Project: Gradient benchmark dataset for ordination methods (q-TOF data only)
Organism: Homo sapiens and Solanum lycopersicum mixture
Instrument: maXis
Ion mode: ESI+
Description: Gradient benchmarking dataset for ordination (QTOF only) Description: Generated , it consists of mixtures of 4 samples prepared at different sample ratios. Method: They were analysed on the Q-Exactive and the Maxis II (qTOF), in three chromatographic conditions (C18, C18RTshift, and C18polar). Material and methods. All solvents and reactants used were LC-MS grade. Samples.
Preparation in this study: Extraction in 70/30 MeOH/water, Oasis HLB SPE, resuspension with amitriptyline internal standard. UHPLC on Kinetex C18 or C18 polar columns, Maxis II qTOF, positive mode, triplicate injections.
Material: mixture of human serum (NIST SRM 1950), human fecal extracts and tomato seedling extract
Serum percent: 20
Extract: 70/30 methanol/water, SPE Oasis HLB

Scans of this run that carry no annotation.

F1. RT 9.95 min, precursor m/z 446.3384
```
(109.099,6.6)
(119.044,5.2)
(121.098,13.6)
(123.047,12.5)
(136.074,81.5)
(137.078,9.4)
(147.042,12.7)
(149.097,15.2)
(151.071,6.4)
(165.054,100.0)
(165.092,25.0)
(166.053,8.1)
(182.083,36.5)
(183.089,8.4)
(191.108,5.6)
(213.163,8.2)
(266.125,5.7)
(373.131,5.2)
(443.328,10.9)
```

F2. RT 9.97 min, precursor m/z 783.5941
```
(184.073,10.0)
(343.261,3.5)
(355.258,2.0)
(399.250,3.3)
(400.253,4.2)
(401.265,14.8)
(402.277,4.3)
(403.282,100.0)
(404.284,21.5)
(405.290,4.1)
(431.238,2.7)
```

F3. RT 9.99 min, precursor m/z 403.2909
```
(98.974,41.9)
(105.067,49.8)
(115.963,100.0)
(118.967,27.6)
(133.975,59.8)
(172.956,37.2)
(174.134,28.2)
(177.982,28.9)
(205.961,28.2)
(210.920,35.2)
(229.924,38.8)
(247.926,41.9)
(265.944,37.2)
(331.959,30.2)
(333.964,38.2)
(339.212,28.6)
(343.266,61.5)
(344.271,27.2)
(375.963,39.9)
(393.960,32.2)
(401.277,65.1)
(401.353,31.2)
```

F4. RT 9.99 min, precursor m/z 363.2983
```
(91.054,39.4)
(93.068,25.1)
(95.084,36.9)
(105.068,51.4)
(109.102,25.8)
(117.069,31.8)
(119.085,63.0)
(131.085,56.6)
(133.099,82.5)
(135.115,62.9)
(145.101,62.7)
(147.114,54.8)
(159.116,48.6)
(161.135,43.6)
(173.132,56.7)
(175.149,34.7)
(187.148,48.0)
(189.161,68.3)
(201.164,31.1)
(203.179,54.9)
(217.195,25.3)
(285.257,100.0)
```

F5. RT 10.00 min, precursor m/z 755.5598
```
(184.075,3.5)
(374.306,22.6)
(375.249,100.0)
(375.312,4.4)
(376.256,10.2)
(377.248,2.1)
(379.285,2.3)
(401.257,2.7)
(403.282,44.8)
(404.283,16.3)
```

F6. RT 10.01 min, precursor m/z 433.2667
```
(79.048,4.6)
(109.100,4.3)
(111.115,4.4)
(119.081,6.8)
(123.082,5.2)
(133.102,5.6)
(135.116,4.6)
(137.133,4.7)
(137.976,5.2)
(150.992,6.1)
(151.075,100.0)
(152.076,22.6)
(177.089,18.8)
(191.108,10.2)
(217.115,4.6)
(221.116,6.5)
(261.124,4.4)
(263.103,4.3)
(344.076,4.6)
(373.235,52.7)
(374.252,6.3)
(375.198,5.5)
```

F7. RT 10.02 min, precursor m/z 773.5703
```
(184.076,2.3)
(333.238,2.7)
(343.261,5.7)
(393.261,100.0)
(394.266,19.2)
(395.267,2.3)
(401.268,6.5)
(402.271,2.7)
(403.282,86.7)
(404.286,21.4)
(405.281,4.1)
```

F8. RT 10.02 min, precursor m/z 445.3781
```
(137.096,5.8)
(149.096,3.5)
(165.091,100.0)
(166.095,10.5)
(177.091,7.5)
(189.089,4.4)
(191.107,2.2)
(203.107,16.8)
(204.112,2.3)
(217.121,2.3)
(231.139,2.0)
```

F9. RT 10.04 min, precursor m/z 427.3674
```
(109.098,4.2)
(121.100,7.4)
(137.094,7.2)
(149.096,16.7)
(149.133,3.8)
(151.073,11.0)
(165.091,100.0)
(166.097,9.6)
(175.112,3.2)
(177.092,14.9)
(187.113,4.9)
(189.092,22.1)
(189.124,4.4)
(191.105,14.8)
(203.072,3.2)
(203.107,85.7)
(204.108,10.7)
(205.114,3.8)
(217.120,9.0)
(229.116,4.0)
(231.140,8.6)
(410.310,5.5)
```

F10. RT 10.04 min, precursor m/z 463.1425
```
(135.079,4.9)
(165.090,39.0)
(166.095,12.4)
(167.056,8.1)
(178.100,5.3)
(191.107,5.2)
(203.107,34.4)
(204.110,5.1)
(207.034,8.3)
(223.063,46.2)
(224.066,12.8)
(225.043,100.0)
(226.043,16.7)
(227.036,12.8)
(229.123,5.2)
(281.051,12.9)
(283.033,8.4)
(285.010,13.6)
(299.061,93.8)
(300.063,23.1)
(301.058,10.1)
(355.075,5.5)
```

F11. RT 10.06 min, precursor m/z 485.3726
```
(114.090,100.0)
(165.088,85.3)
(166.092,35.8)
(197.195,40.5)
(203.116,31.2)
(223.063,39.4)
(225.058,44.1)
(226.048,47.3)
(227.045,47.0)
(239.115,27.6)
(301.068,28.0)
(321.213,29.0)
(321.272,92.1)
(423.287,31.5)
```

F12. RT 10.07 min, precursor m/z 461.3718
```
(149.099,14.2)
(165.091,100.0)
(166.094,16.6)
(167.056,8.6)
(179.067,14.3)
(179.102,6.8)
(189.124,7.0)
(191.108,12.9)
(203.107,88.1)
(204.110,8.8)
(205.122,18.8)
(223.064,17.9)
(225.043,60.6)
(229.132,7.1)
(243.138,8.1)
(283.031,14.3)
(286.011,8.1)
(299.063,73.9)
(300.060,7.1)
(355.078,6.6)
(357.210,8.8)
(444.359,10.7)
```

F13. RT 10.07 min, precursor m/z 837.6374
```
(184.070,2.3)
(375.252,15.9)
(376.258,3.6)
(385.204,2.1)
(484.354,15.4)
(485.362,100.0)
(486.365,34.6)
(487.375,5.4)
```

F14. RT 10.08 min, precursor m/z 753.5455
```
(125.020,3.9)
(375.251,79.6)
(376.252,23.8)
(377.253,3.1)
(401.267,100.0)
(402.270,24.8)
(403.281,3.2)
```

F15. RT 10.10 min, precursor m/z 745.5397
```
(125.019,2.9)
(333.240,3.2)
(375.250,100.0)
(376.255,24.4)
(377.253,2.6)
(393.262,89.3)
(394.265,20.4)
(395.267,3.0)
```

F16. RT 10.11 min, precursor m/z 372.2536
```
(84.081,32.8)
(95.048,34.7)
(95.084,86.2)
(96.088,15.6)
(98.971,18.3)
(109.099,69.0)
(110.106,29.8)
(113.059,100.0)
(121.105,23.4)
(123.114,24.3)
(125.018,15.6)
(133.016,19.7)
(149.127,17.0)
(163.027,20.9)
(165.006,17.7)
(172.998,17.2)
(184.115,15.6)
(275.233,30.7)
(293.246,44.5)
(349.205,64.4)
(351.222,17.9)
(367.209,21.6)
```

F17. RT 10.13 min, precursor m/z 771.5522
```
(184.074,3.6)
(333.240,3.0)
(393.263,100.0)
(394.267,15.4)
(401.268,23.0)
(402.270,4.6)
(403.282,58.0)
(404.289,10.3)
```

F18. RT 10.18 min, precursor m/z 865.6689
```
(227.103,5.9)
(321.273,5.6)
(403.281,31.4)
(404.287,8.5)
(483.345,13.2)
(484.354,23.6)
(485.361,100.0)
(486.365,28.2)
(487.371,4.3)
```

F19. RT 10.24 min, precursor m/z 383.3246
```
(81.070,22.9)
(91.051,22.2)
(93.069,69.1)
(95.084,87.7)
(105.069,32.9)
(107.085,70.6)
(109.100,68.8)
(110.104,18.8)
(119.086,39.0)
(121.099,100.0)
(133.100,57.6)
(135.116,82.9)
(147.119,25.5)
(149.134,16.2)
(151.147,17.5)
(161.130,16.1)
(175.145,27.5)
(264.270,13.7)
(287.272,21.8)
(305.289,14.1)
(323.224,31.6)
(341.234,15.0)
```

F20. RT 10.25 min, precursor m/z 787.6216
```
(184.072,9.2)
(401.267,14.7)
(402.270,14.1)
(403.274,4.9)
(405.298,100.0)
(406.300,23.4)
(407.302,3.3)
```

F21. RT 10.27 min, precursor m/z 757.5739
```
(184.072,2.5)
(379.281,36.2)
(380.285,7.5)
(401.266,100.0)
(402.270,24.6)
(403.271,2.9)
```

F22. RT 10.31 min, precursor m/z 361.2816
```
(91.053,10.2)
(93.068,14.0)
(95.048,100.0)
(95.086,9.9)
(103.055,6.7)
(105.068,8.1)
(107.048,29.8)
(109.100,11.3)
(117.069,6.3)
(119.085,11.0)
(121.063,9.1)
(121.101,11.0)
(129.068,7.1)
(131.085,18.6)
(133.101,11.2)
(135.080,9.3)
(135.114,7.2)
(143.086,9.9)
(145.101,10.5)
(185.130,6.3)
(205.163,7.0)
(301.254,7.5)
```

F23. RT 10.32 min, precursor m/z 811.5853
```
(184.075,3.0)
(401.268,21.6)
(402.271,5.8)
(433.292,100.0)
(434.295,26.4)
(435.300,4.7)
```

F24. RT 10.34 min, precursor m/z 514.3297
```
(106.065,9.2)
(134.057,42.4)
(135.116,14.1)
(142.025,8.8)
(149.131,8.9)
(160.040,42.6)
(160.078,8.1)
(166.049,10.0)
(178.048,100.0)
(238.071,58.5)
(242.121,10.2)
(256.262,18.2)
(257.257,8.2)
(283.264,16.9)
(354.249,14.9)
(372.253,62.6)
(412.285,46.8)
(413.288,17.9)
(436.294,9.0)
(454.286,10.9)
(475.244,13.6)
(512.498,9.3)
```

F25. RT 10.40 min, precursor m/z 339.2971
```
(81.068,22.8)
(83.080,7.1)
(91.055,7.4)
(93.046,6.4)
(93.070,20.6)
(95.084,100.0)
(107.084,25.1)
(109.101,42.1)
(119.083,6.9)
(121.100,36.4)
(122.105,6.5)
(123.115,14.3)
(135.117,22.0)
(149.129,13.8)
(337.287,4.8)
```

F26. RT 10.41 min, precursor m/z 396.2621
```
(93.069,15.6)
(95.048,48.6)
(95.085,25.5)
(98.975,20.3)
(113.059,91.6)
(116.984,16.9)
(119.089,15.6)
(121.098,18.5)
(135.113,15.5)
(158.997,18.4)
(167.001,13.9)
(177.006,22.9)
(187.026,27.0)
(191.024,28.5)
(209.120,20.8)
(219.014,15.0)
(301.255,17.3)
(333.207,32.2)
(351.216,19.2)
(357.208,29.7)
(358.212,15.9)
(375.220,100.0)
```

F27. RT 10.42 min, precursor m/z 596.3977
```
(95.048,21.1)
(113.059,50.5)
(173.012,19.3)
(183.031,22.1)
(187.025,24.4)
(193.050,17.9)
(199.026,16.2)
(213.041,18.2)
(223.063,21.0)
(225.044,17.5)
(235.063,18.0)
(249.078,21.1)
(301.252,100.0)
(302.255,25.1)
(319.264,23.0)
(333.172,89.6)
(334.177,30.3)
(335.167,26.4)
(349.182,18.5)
(373.181,41.5)
(435.203,40.9)
(437.201,17.0)
```

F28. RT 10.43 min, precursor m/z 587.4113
```
(113.058,15.6)
(121.101,7.7)
(149.133,8.6)
(177.006,11.6)
(188.114,11.3)
(197.117,7.3)
(209.119,100.0)
(218.125,91.9)
(219.015,15.0)
(301.256,8.9)
(333.209,15.1)
(351.222,7.0)
(357.210,20.1)
(361.208,15.5)
(375.220,72.2)
(376.225,17.9)
(398.259,40.0)
(398.764,21.9)
(399.222,30.2)
(399.259,10.2)
(417.231,25.7)
(558.015,8.1)
```

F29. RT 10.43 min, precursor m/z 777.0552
```
(209.120,3.7)
(218.125,5.0)
(398.258,12.9)
(398.761,6.4)
(401.266,100.0)
(402.270,15.0)
```

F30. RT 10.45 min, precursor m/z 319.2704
```
(91.053,8.6)
(93.068,9.2)
(95.047,39.3)
(95.085,7.4)
(105.069,10.6)
(107.086,7.0)
(109.099,3.6)
(113.059,100.0)
(114.064,5.5)
(117.069,5.8)
(119.084,7.6)
(129.070,3.5)
(131.085,7.1)
(133.098,6.2)
(135.115,5.5)
(139.073,5.2)
(143.086,5.2)
(145.100,3.5)
(147.116,7.3)
(159.117,3.5)
(173.130,3.8)
(185.132,4.1)
```

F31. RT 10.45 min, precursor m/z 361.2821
```
(91.053,25.9)
(95.048,100.0)
(95.085,18.3)
(96.053,15.1)
(105.068,25.0)
(107.049,25.8)
(107.080,11.3)
(109.065,11.3)
(109.098,10.0)
(117.068,17.1)
(119.085,9.5)
(121.066,10.3)
(121.099,11.3)
(131.084,20.5)
(135.081,8.8)
(135.117,15.1)
(143.084,15.4)
(145.100,19.7)
(157.101,9.5)
(173.131,9.2)
(175.152,9.5)
(199.147,11.0)
```

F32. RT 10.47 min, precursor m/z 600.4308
```
(105.068,32.5)
(119.084,38.7)
(121.100,40.1)
(133.099,34.1)
(145.101,81.4)
(157.101,58.5)
(159.117,49.5)
(165.090,82.6)
(167.106,38.3)
(171.115,53.3)
(173.133,41.2)
(183.113,34.6)
(185.133,38.4)
(197.131,49.1)
(203.143,46.7)
(209.131,34.0)
(211.148,33.5)
(221.154,100.0)
(233.154,61.4)
(237.155,31.9)
(303.196,61.1)
(352.240,60.0)
```

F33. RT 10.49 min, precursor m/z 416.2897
```
(95.085,10.9)
(108.044,15.4)
(119.081,11.5)
(134.021,11.7)
(135.116,11.5)
(136.038,100.0)
(147.117,10.7)
(151.074,37.0)
(152.033,86.1)
(154.049,40.6)
(180.027,16.6)
(204.065,13.9)
(218.082,19.1)
(232.094,28.6)
(236.090,22.9)
(246.107,13.0)
(250.107,16.2)
(264.119,12.9)
(278.137,10.1)
(306.172,13.6)
(313.206,11.7)
(331.212,18.6)
```

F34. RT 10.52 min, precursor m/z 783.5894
```
(184.073,4.6)
(401.266,100.0)
(402.270,40.4)
(403.273,7.6)
(405.298,23.0)
(406.302,5.7)
```

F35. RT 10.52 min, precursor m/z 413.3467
```
(95.084,23.3)
(108.044,29.2)
(109.098,25.7)
(121.099,22.1)
(135.119,17.9)
(136.039,100.0)
(147.115,13.9)
(151.074,44.4)
(152.033,99.1)
(154.050,66.6)
(161.131,16.2)
(165.090,15.0)
(180.031,16.8)
(191.108,18.1)
(204.066,27.7)
(205.125,14.3)
(218.077,19.4)
(232.097,19.0)
(236.092,24.9)
(246.108,15.5)
(250.106,15.8)
(258.113,15.0)
```

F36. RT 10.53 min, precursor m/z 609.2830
```
(165.086,16.0)
(475.210,33.6)
(476.217,33.2)
(477.216,19.5)
(499.210,18.4)
(503.242,53.4)
(504.247,29.5)
(505.236,16.8)
(515.253,18.3)
(521.251,21.8)
(531.243,58.3)
(532.247,41.0)
(549.247,48.5)
(550.255,82.2)
(551.262,32.0)
(559.240,83.7)
(560.238,21.2)
(564.255,16.9)
(577.237,21.2)
(578.254,17.1)
(591.261,100.0)
(592.259,53.5)
```

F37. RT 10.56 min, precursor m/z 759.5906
```
(184.074,2.9)
(377.266,100.0)
(378.270,23.6)
(379.274,3.9)
(401.267,2.8)
(402.270,3.5)
(405.297,80.2)
(406.300,20.2)
(407.304,2.8)
```

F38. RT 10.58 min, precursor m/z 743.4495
```
(89.059,13.7)
(95.083,14.0)
(113.060,8.7)
(173.129,10.3)
(184.073,21.5)
(247.128,14.8)
(335.253,9.9)
(357.276,7.9)
(363.280,9.9)
(377.267,23.7)
(378.268,9.2)
(389.259,17.4)
(401.264,12.3)
(405.254,9.9)
(405.299,83.1)
(406.304,18.6)
(443.229,8.5)
(465.212,69.9)
(466.215,26.2)
(497.316,7.9)
(519.292,100.0)
(520.296,38.6)
```

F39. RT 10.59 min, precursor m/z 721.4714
```
(105.065,9.5)
(119.084,12.9)
(121.102,10.1)
(123.077,9.5)
(147.115,45.3)
(161.129,22.0)
(171.116,16.1)
(189.128,13.7)
(207.138,46.3)
(261.224,9.1)
(281.173,81.3)
(282.179,19.7)
(335.259,100.0)
(336.256,19.2)
(337.107,9.0)
(345.237,11.9)
(363.289,11.9)
(365.132,11.6)
(377.268,11.1)
(378.272,16.9)
(541.386,68.5)
(542.386,17.3)
```

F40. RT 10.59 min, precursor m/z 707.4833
```
(96.052,4.9)
(97.062,4.6)
(109.098,6.6)
(147.079,5.4)
(151.084,5.4)
(191.105,7.6)
(242.129,6.0)
(264.263,5.2)
(349.275,10.8)
(353.257,5.4)
(363.289,8.7)
(367.202,4.6)
(377.268,29.5)
(378.264,6.7)
(379.281,4.6)
(405.296,11.4)
(582.183,4.6)
(582.380,100.0)
(583.376,40.3)
(584.389,7.4)
(596.464,4.5)
(622.028,7.9)
```

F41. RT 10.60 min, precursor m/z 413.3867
```
(93.069,2.2)
(121.100,3.6)
(149.095,100.0)
(150.097,12.2)
(161.095,2.0)
(174.103,6.8)
(175.112,12.4)
(176.115,2.3)
(189.127,62.4)
(190.130,7.5)
(203.143,7.3)
(204.148,2.1)
```

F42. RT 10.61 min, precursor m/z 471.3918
```
(95.085,38.5)
(178.053,100.0)
(196.055,37.7)
(206.942,21.3)
(217.036,21.8)
```

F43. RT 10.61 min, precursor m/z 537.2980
```
(104.105,23.0)
(124.109,8.7)
(184.076,11.0)
(187.112,12.6)
(190.114,8.1)
(199.024,10.2)
(241.032,9.7)
(265.255,9.8)
(284.294,11.0)
(311.294,19.6)
(422.248,8.1)
(437.250,13.2)
(449.239,17.2)
(450.276,9.5)
(504.160,8.2)
(507.266,9.0)
(508.243,15.8)
(509.291,100.0)
(510.288,16.8)
(511.292,18.3)
(521.260,16.1)
(522.263,29.1)
```

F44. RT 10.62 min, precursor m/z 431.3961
```
(121.100,2.2)
(149.095,100.0)
(150.099,10.6)
(174.102,2.3)
(175.110,7.1)
(189.127,48.9)
(190.129,2.7)
(203.140,5.9)
(339.219,4.1)
```

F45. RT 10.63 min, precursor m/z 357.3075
```
(81.070,18.4)
(91.053,18.6)
(93.069,54.4)
(95.085,95.1)
(97.064,33.3)
(97.099,44.0)
(105.071,11.7)
(107.085,59.7)
(109.100,60.7)
(110.105,27.1)
(111.079,19.8)
(111.116,22.2)
(121.099,95.8)
(123.117,19.7)
(135.116,100.0)
(149.131,48.3)
(163.147,27.8)
(177.164,13.9)
(247.243,54.6)
(265.251,63.8)
(268.295,21.4)
(339.292,32.0)
```

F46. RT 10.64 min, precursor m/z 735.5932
```
(208.994,3.3)
(376.270,3.2)
(377.266,32.8)
(378.270,10.8)
(379.281,100.0)
(380.285,24.0)
(381.288,2.2)
(397.222,2.2)
```

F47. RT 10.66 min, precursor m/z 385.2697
```
(77.037,12.6)
(79.052,13.5)
(81.070,25.2)
(91.053,33.5)
(93.069,43.7)
(95.084,100.0)
(105.068,40.7)
(107.084,49.7)
(108.088,19.0)
(109.099,29.2)
(119.084,36.5)
(121.101,93.3)
(122.102,14.8)
(123.114,12.7)
(133.102,44.5)
(134.105,15.9)
(135.117,47.9)
(147.115,31.8)
(149.131,13.4)
(161.132,31.0)
(189.163,13.0)
(205.196,14.7)
```

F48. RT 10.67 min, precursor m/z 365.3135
```
(79.051,14.1)
(81.068,17.2)
(91.053,44.8)
(93.069,71.4)
(94.072,12.0)
(95.084,100.0)
(97.100,12.8)
(105.068,42.5)
(107.084,44.4)
(109.100,74.5)
(119.085,29.8)
(121.101,95.7)
(123.114,22.7)
(131.083,12.1)
(133.099,51.3)
(135.116,61.4)
(147.116,37.1)
(149.129,21.6)
(161.129,14.4)
(175.146,23.1)
(205.195,19.2)
(287.274,17.9)
```

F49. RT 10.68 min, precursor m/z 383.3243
```
(79.054,17.9)
(81.069,16.0)
(91.052,48.3)
(93.069,71.3)
(95.084,95.8)
(105.069,52.4)
(107.085,77.5)
(109.100,73.3)
(119.085,47.6)
(121.100,100.0)
(123.117,18.0)
(133.100,61.9)
(135.116,76.4)
(145.101,11.9)
(147.116,41.5)
(149.132,29.8)
(161.132,37.3)
(163.149,10.9)
(175.149,22.3)
(177.165,12.2)
(191.181,11.3)
(205.197,10.6)
```

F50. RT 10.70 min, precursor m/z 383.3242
```
(79.053,10.1)
(81.068,20.7)
(91.054,37.9)
(93.069,58.4)
(94.071,9.3)
(95.084,93.5)
(105.069,46.6)
(107.085,71.3)
(109.100,61.7)
(119.084,54.0)
(121.100,100.0)
(123.116,20.0)
(133.100,45.7)
(135.115,62.3)
(147.116,36.8)
(149.131,26.0)
(161.133,27.6)
(163.148,9.4)
(175.147,20.6)
(189.165,12.0)
(205.195,10.4)
(287.273,10.0)
```

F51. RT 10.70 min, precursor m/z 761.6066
```
(184.074,2.4)
(305.287,2.4)
(377.267,15.8)
(378.272,3.7)
(379.282,45.8)
(380.286,10.2)
(405.299,100.0)
(406.302,25.1)
(407.307,3.5)
```

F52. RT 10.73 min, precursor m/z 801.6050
```
(359.255,3.6)
(401.270,3.0)
(405.298,54.5)
(406.300,10.8)
(417.264,2.5)
(419.277,100.0)
(420.281,26.0)
(421.282,2.8)
```

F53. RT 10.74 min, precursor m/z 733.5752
```
(377.267,100.0)
(378.269,23.8)
(379.280,32.2)
(380.284,5.7)
```

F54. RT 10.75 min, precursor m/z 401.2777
```
(81.069,33.0)
(95.087,62.6)
(103.038,29.0)
(107.085,35.1)
(113.060,100.0)
(115.075,26.7)
(115.960,54.3)
(119.953,40.8)
(125.018,51.2)
(131.087,33.0)
(133.971,94.5)
(145.101,40.5)
(148.963,56.3)
(149.130,50.8)
(150.144,27.6)
(151.976,30.2)
(181.016,29.9)
(247.935,62.4)
(271.929,37.1)
(317.202,29.6)
(321.204,27.6)
(341.240,28.7)
```

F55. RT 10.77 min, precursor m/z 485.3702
```
(186.066,2.2)
(187.072,3.3)
(227.115,2.1)
(321.276,100.0)
(322.280,28.6)
(482.363,3.0)
(483.347,13.3)
```

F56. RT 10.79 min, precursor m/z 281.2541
```
(81.069,27.3)
(91.054,57.9)
(93.069,51.9)
(95.085,100.0)
(97.063,12.1)
(97.101,20.2)
(105.069,78.9)
(107.085,62.5)
(109.100,79.4)
(119.085,73.0)
(121.101,37.0)
(123.117,17.8)
(133.100,65.6)
(135.115,26.0)
(137.095,14.6)
(147.117,58.1)
(149.133,29.7)
(151.111,19.4)
(161.132,35.8)
(175.150,13.5)
(189.162,14.5)
(245.226,16.4)
```

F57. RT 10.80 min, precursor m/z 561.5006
```
(95.085,46.1)
(97.100,28.1)
(109.100,55.8)
(111.116,29.7)
(119.084,25.4)
(121.100,22.4)
(123.116,30.4)
(133.100,44.9)
(135.116,40.2)
(137.132,22.0)
(147.116,61.6)
(149.132,42.3)
(151.147,22.7)
(161.132,57.0)
(163.147,27.1)
(175.148,38.3)
(179.143,31.2)
(189.164,35.4)
(245.226,100.0)
(246.231,24.0)
(263.236,97.4)
(543.478,22.1)
```

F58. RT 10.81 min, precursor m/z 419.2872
```
(80.051,13.2)
(95.085,24.7)
(116.061,14.7)
(131.087,14.8)
(133.098,13.9)
(152.036,20.5)
(159.116,15.0)
(165.098,14.4)
(169.100,14.8)
(175.074,14.1)
(177.161,17.3)
(192.055,12.7)
(192.907,20.3)
(211.929,21.0)
(212.937,15.0)
(219.081,14.5)
(255.209,37.0)
(295.059,13.8)
(333.178,20.7)
(359.256,100.0)
(416.317,36.7)
(417.317,56.1)
```

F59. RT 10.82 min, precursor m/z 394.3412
```
(81.069,6.9)
(86.095,70.6)
(91.052,10.8)
(95.083,10.6)
(97.104,5.4)
(105.069,4.7)
(106.074,5.2)
(107.084,10.0)
(109.098,11.2)
(119.085,17.7)
(121.099,5.6)
(132.100,100.0)
(133.099,15.5)
(135.119,7.9)
(147.117,13.6)
(161.132,12.3)
(173.132,4.0)
(175.150,4.2)
(189.165,5.2)
(264.243,4.4)
(342.283,4.8)
(348.332,4.7)
```

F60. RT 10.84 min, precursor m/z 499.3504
```
(107.049,30.9)
(109.104,29.8)
(133.098,44.5)
(135.104,33.2)
(135.120,43.0)
(140.067,100.0)
(184.075,59.6)
(192.100,30.2)
(199.026,37.0)
(205.989,31.7)
(217.989,31.3)
(239.181,33.2)
(277.059,30.2)
(279.070,36.2)
(295.064,30.6)
(337.190,29.8)
(353.165,33.2)
(354.177,35.5)
(383.183,41.5)
(406.227,29.8)
(481.328,49.8)
(497.360,51.7)
```
